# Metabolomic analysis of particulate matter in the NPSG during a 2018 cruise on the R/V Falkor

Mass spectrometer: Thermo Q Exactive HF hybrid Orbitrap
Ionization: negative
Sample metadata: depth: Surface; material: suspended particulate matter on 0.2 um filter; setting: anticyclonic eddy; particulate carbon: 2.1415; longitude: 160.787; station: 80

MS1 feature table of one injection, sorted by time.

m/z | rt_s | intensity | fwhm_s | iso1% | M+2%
136.076 | 919 | 1.0e5 | 24 | - | -
196.928 | 920 | 9.8e4 | 9 | - | -
180.957 | 921 | 6.3e5 | 6 | - | -
80.011 | 921 | 4.4e5 | 4 | - | -
198.955 | 921 | 1.6e5 | 6 | - | -
141.965 | 921 | 1.3e5 | 7 | - | -
114.985 | 921 | 1.0e5 | 7 | - | -
113.060 | 921 | 8.9e4 | 6 | - | -
142.962 | 921 | 8.9e4 | 11 | - | -
98.966 | 922 | 4.8e5 | 8 | - | -
129.055 | 922 | 3.7e5 | 331 | - | -
273.135 | 923 | 1.1e5 | 9 | - | -
135.982 | 924 | 1.2e5 | 20 | - | -
149.994 | 924 | 1.1e5 | 43 | - | -
114.935 | 925 | 3.1e5 | 9 | - | -
148.051 | 926 | 6.2e5 | 5 | - | -
60.869 | 926 | 5.8e5 | 5 | - | -
157.051 | 926 | 5.3e5 | 5 | - | -
105.045 | 926 | 5.3e5 | 5 | - | -
136.051 | 926 | 5.2e5 | 5 | - | -
68.013 | 926 | 5.1e5 | 11 | - | -
130.040 | 926 | 4.9e5 | 10 | - | -
163.062 | 926 | 4.8e5 | 5 | - | -
92.024 | 926 | 4.6e5 | 5 | - | -
171.067 | 926 | 4.5e5 | 5 | - | -
133.051 | 926 | 4.4e5 | 4 | - | -
159.067 | 926 | 4.2e5 | 5 | - | -
134.035 | 926 | 4.2e5 | 6 | - | -
90.009 | 926 | 4.2e5 | 3 | - | -
175.062 | 926 | 4.0e5 | 5 | - | -
123.055 | 926 | 3.6e5 | 5 | - | -
107.024 | 926 | 3.5e5 | 5 | - | -
147.067 | 926 | 2.8e5 | 5 | - | -
119.024 | 926 | 2.4e5 | 5 | - | -
124.051 | 926 | 2.4e5 | 5 | - | -
108.019 | 926 | 2.4e5 | 12 | - | -
160.051 | 926 | 2.3e5 | 5 | - | -
144.056 | 926 | 2.2e5 | 17 | - | -
146.071 | 926 | 2.2e5 | 6 | - | -
93.008 | 926 | 2.1e5 | 4 | - | -
116.024 | 926 | 2.0e5 | 6 | - | -
161.046 | 926 | 2.0e5 | 5 | - | -
133.040 | 926 | 1.9e5 | 4 | - | -
173.082 | 926 | 1.7e5 | 5 | - | -
97.040 | 926 | 1.4e5 | 5 | - | -
191.056 | 926 | 1.4e5 | 39 | - | -
166.061 | 926 | 1.2e5 | 11 | - | -
164.046 | 926 | 1.2e5 | 5 | - | -
191.093 | 926 | 1.1e5 | 8 | - | -
239.105 | 926 | 8.9e4 | 15 | - | -
82.040 | 927 | 3.4e5 | 9 | - | -
110.035 | 927 | 3.0e5 | 7 | - | -
113.034 | 927 | 1.1e5 | 6 | - | -
61.027 | 928 | 2.3e5 | 13 | - | -
61.017 | 929 | 5.4e5 | 11 | - | -
198.078 | 929 | 1.6e5 | 6 | - | -
103.039 | 929 | 1.3e5 | 31 | - | -
128.034 | 929 | 1.1e5 | 8 | - | -
60.967 | 930 | 5.3e5 | 11 | - | -
187.097 | 931 | 9.9e4 | 15 | - | -
123.019 | 932 | 8.8e4 | 7 | - | -
60.974 | 933 | 1.8e5 | 48 | - | -
184.007 | 933 | 1.3e5 | 8 | - | -
243.124 | 933 | 1.1e5 | 5 | - | -
252.921 | 933 | 1.0e5 | 8 | - | -
60.869 | 934 | 5.7e5 | 9 | - | -
208.949 | 934 | 9.5e4 | 10 | - | -
138.019 | 934 | 8.0e4 | 7 | - | -
95.979 | 936 | 1.2e5 | 26 | - | -
61.005 | 937 | 1.7e5 | 45 | - | -
284.268 | 938 | 1.7e5 | 55 | - | -
171.102 | 938 | 1.6e5 | 77 | - | -
134.071 | 938 | 1.3e5 | 14 | - | -
69.008 | 938 | 1.2e5 | 7 | - | -
60.979 | 939 | 2.3e5 | 4 | - | -
157.086 | 939 | 1.7e5 | 22 | - | -
256.947 | 939 | 1.0e5 | 13 | - | -
66.009 | 941 | 2.5e5 | 11 | - | -
61.027 | 941 | 2.3e5 | 12 | - | -
65.013 | 942 | 4.4e5 | 7 | - | -
61.001 | 943 | 5.1e5 | 7 | - | -
128.034 | 943 | 8.4e4 | 9 | - | -
98.966 | 945 | 4.6e5 | 5 | - | -
173.082 | 945 | 1.1e5 | 10 | - | -
60.869 | 946 | 6.0e5 | 4 | - | -
60.979 | 946 | 1.8e5 | 7 | - | -
116.019 | 946 | 1.4e5 | 15 | - | -
206.952 | 946 | 3.4e5 | 18 | - | -
61.027 | 946 | 2.4e5 | 12 | - | -
114.935 | 946 | 2.3e5 | 6 | - | -
160.978 | 946 | 1.2e5 | 9 | - | -
184.062 | 946 | 9.9e4 | 5 | - | -
98.966 | 947 | 4.2e5 | 7 | - | -
150.959 | 947 | 1.8e5 | 61 | - | -
165.018 | 947 | 1.5e5 | 22 | - | -
202.073 | 947 | 1.5e5 | 8 | - | -
113.060 | 947 | 1.1e5 | 7 | - | -
103.988 | 947 | 8.7e4 | 7 | - | -
130.040 | 948 | 3.0e5 | 8 | - | -
89.013 | 948 | 1.2e5 | 10 | - | -
231.087 | 948 | 1.2e5 | 7 | - | -
209.009 | 949 | 2.2e5 | 13 | - | -
119.024 | 949 | 1.6e5 | 18 | - | -
180.957 | 951 | 3.7e5 | 4 | - | -
61.009 | 951 | 2.0e5 | 18 | - | -
142.962 | 951 | 1.3e5 | 9 | - | -
136.076 | 951 | 8.9e4 | 12 | - | -
191.056 | 953 | 1.2e5 | 15 | - | -
95.024 | 954 | 3.4e5 | 5 | - | -
96.008 | 954 | 2.2e5 | 18 | - | -
97.040 | 954 | 2.1e5 | 5 | - | -
160.051 | 954 | 1.9e5 | 17 | - | -
202.073 | 954 | 1.9e5 | 14 | - | -
198.078 | 954 | 1.6e5 | 15 | - | -
105.959 | 954 | 1.6e5 | 49 | - | -
194.905 | 954 | 1.5e5 | 24 | - | -
146.035 | 954 | 1.3e5 | 8 | - | -
289.129 | 954 | 1.1e5 | 5 | - | -
219.088 | 954 | 9.6e4 | 6 | - | -
120.019 | 954 | 8.6e4 | 5 | - | -
115.003 | 954 | 7.7e4 | 9 | - | -
117.055 | 955 | 8.5e4 | 11 | - | -
60.869 | 956 | 6.0e5 | 9 | - | -
61.017 | 957 | 5.0e5 | 6 | - | -
114.935 | 957 | 2.6e5 | 10 | - | -
60.967 | 958 | 6.7e5 | 8 | - | -
80.964 | 959 | 5.2e5 | 35 | - | -
118.941 | 960 | 6.8e5 | 4 | - | -
198.956 | 960 | 1.6e5 | 12 | - | -
184.007 | 960 | 1.3e5 | 4 | - | -
243.124 | 960 | 1.1e5 | 12 | - | -
160.062 | 961 | 1.3e5 | 7 | - | -
150.950 | 961 | 8.9e4 | 16 | - | -
99.925 | 962 | 1.2e5 | 12 | - | -
166.054 | 962 | 1.2e5 | 35 | - | -
81.045 | 963 | 5.7e5 | 7 | - | -
108.019 | 963 | 4.7e5 | 6 | - | -
99.019 | 963 | 2.9e5 | 6 | - | -
123.019 | 963 | 1.6e5 | 6 | - | -
113.035 | 963 | 1.6e5 | 19 | - | -
117.928 | 963 | 1.2e5 | 35 | - | -
138.030 | 963 | 1.1e5 | 5 | - | -
135.982 | 963 | 8.6e4 | 9 | - | -
95.024 | 964 | 4.5e5 | 6 | - | -
93.008 | 964 | 4.3e5 | 5 | - | -
159.067 | 964 | 3.9e5 | 8 | - | -
90.009 | 964 | 3.2e5 | 5 | - | -
114.019 | 964 | 2.4e5 | 7 | - | -
216.089 | 964 | 1.6e5 | 5 | - | -
94.029 | 964 | 1.6e5 | 11 | - | -
146.035 | 964 | 1.5e5 | 5 | - | -
71.013 | 964 | 1.1e5 | 6 | - | -
112.039 | 964 | 9.5e4 | 5 | - | -
131.035 | 965 | 6.6e5 | 6 | - | -
118.040 | 965 | 6.6e5 | 5 | - | -
107.024 | 965 | 6.4e5 | 5 | - | -
105.045 | 965 | 6.2e5 | 6 | - | -
130.040 | 965 | 5.7e5 | 6 | - | -
65.997 | 965 | 5.5e5 | 5 | - | -
82.040 | 965 | 5.4e5 | 5 | - | -
123.055 | 965 | 4.9e5 | 6 | - | -
86.024 | 965 | 4.8e5 | 7 | - | -
133.051 | 965 | 4.7e5 | 6 | - | -
175.062 | 965 | 4.5e5 | 7 | - | -
157.051 | 965 | 4.4e5 | 7 | - | -
150.066 | 965 | 4.3e5 | 8 | - | -
162.066 | 965 | 4.1e5 | 6 | - | -
171.067 | 965 | 3.8e5 | 8 | - | -
189.078 | 965 | 3.6e5 | 7 | - | -
187.062 | 965 | 3.6e5 | 5 | - | -
124.051 | 965 | 3.2e5 | 7 | - | -
186.078 | 965 | 3.1e5 | 9 | - | -
177.077 | 965 | 3.1e5 | 23 | - | -
149.046 | 965 | 3.1e5 | 7 | - | -
111.019 | 965 | 3.1e5 | 6 | - | -
138.066 | 965 | 2.7e5 | 9 | - | -
161.046 | 965 | 2.7e5 | 6 | - | -
137.035 | 965 | 2.6e5 | 11 | - | -
164.046 | 965 | 2.4e5 | 5 | - | -
94.004 | 965 | 2.4e5 | 5 | - | -
116.024 | 965 | 2.3e5 | 5 | - | -
190.073 | 965 | 2.2e5 | 5 | - | -
119.024 | 965 | 2.1e5 | 5 | - | -
173.082 | 965 | 2.0e5 | 11 | - | -
144.056 | 965 | 1.9e5 | 17 | - | -
139.050 | 965 | 1.8e5 | 5 | - | -
133.040 | 965 | 1.8e5 | 8 | - | -
84.019 | 965 | 1.8e5 | 4 | - | -
166.061 | 965 | 1.7e5 | 5 | - | -
140.046 | 965 | 1.7e5 | 12 | - | -
150.030 | 965 | 1.5e5 | 12 | - | -
152.046 | 965 | 1.5e5 | 4 | - | -
191.093 | 965 | 1.3e5 | 5 | - | -
100.039 | 965 | 1.2e5 | 17 | - | -
147.029 | 965 | 1.2e5 | 24 | - | -
184.062 | 965 | 1.2e5 | 8 | - | -
96.056 | 965 | 1.1e5 | 5 | - | -
108.056 | 965 | 1.1e5 | 5 | - | -
61.005 | 966 | 1.5e5 | 15 | - | -
128.034 | 966 | 1.2e5 | 13 | - | -
